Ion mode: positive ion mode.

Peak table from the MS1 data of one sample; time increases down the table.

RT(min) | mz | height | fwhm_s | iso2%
11.09 | 186.980 | 6.0e1 | 7 | -
11.09 | 689.298 | 4.7e1 | 7 | -
11.09 | 673.298 | 1.1e2 | 15 | -
11.11 | 672.310 | 1.3e2 | 11 | -
11.11 | 114.960 | 4.4e1 | 33 | -
11.12 | 705.307 | 4.6e1 | 14 | -
11.16 | 686.297 | 5.2e1 | 23 | -
11.17 | 478.297 | 1.8e2 | 32 | -
11.17 | 133.978 | 5.9e1 | 7 | -
11.17 | 689.307 | 4.2e1 | 5 | -
11.18 | 673.303 | 8.9e1 | 17 | -
11.19 | 407.258 | 7.5e1 | 58 | -
11.20 | 140.996 | 9.6e1 | 24 | -
11.21 | 507.205 | 5.1e1 | 8 | -
11.22 | 140.954 | 5.1e1 | 21 | -
11.22 | 141.985 | 4.1e1 | 13 | -
11.23 | 672.318 | 8.9e1 | 19 | -
11.23 | 186.982 | 7.2e1 | 34 | -
11.24 | 100.961 | 4.5e1 | 27 | -
11.25 | 408.271 | 9.1e1 | 5 | -
11.27 | 686.306 | 4.7e1 | 4 | -
11.27 | 149.027 | 4.4e1 | 4 | -
11.31 | 479.301 | 5.5e1 | 17 | -
11.31 | 186.985 | 6.5e1 | 10 | -
11.31 | 177.056 | 6.0e1 | 12 | -
11.31 | 149.024 | 4.6e1 | 3 | -
11.33 | 672.325 | 7.2e1 | 7 | -
11.36 | 149.026 | 5.7e1 | 12 | -
11.37 | 177.058 | 5.0e1 | 3 | -
11.39 | 407.262 | 7.6e1 | 15 | -
11.42 | 653.260 | 4.1e1 | 7 | -
11.44 | 140.994 | 9.9e1 | 4 | -
11.44 | 507.205 | 5.5e1 | 7 | -
11.48 | 433.273 | 4.8e1 | 18 | -
11.48 | 186.982 | 6.6e1 | 7 | -
11.52 | 140.996 | 8.2e1 | 5 | -
11.52 | 478.302 | 6.9e1 | 6 | -
11.53 | 245.883 | 4.3e1 | 9 | -
11.54 | 243.888 | 8.5e1 | 6 | -
11.59 | 133.977 | 6.1e1 | 39 | -
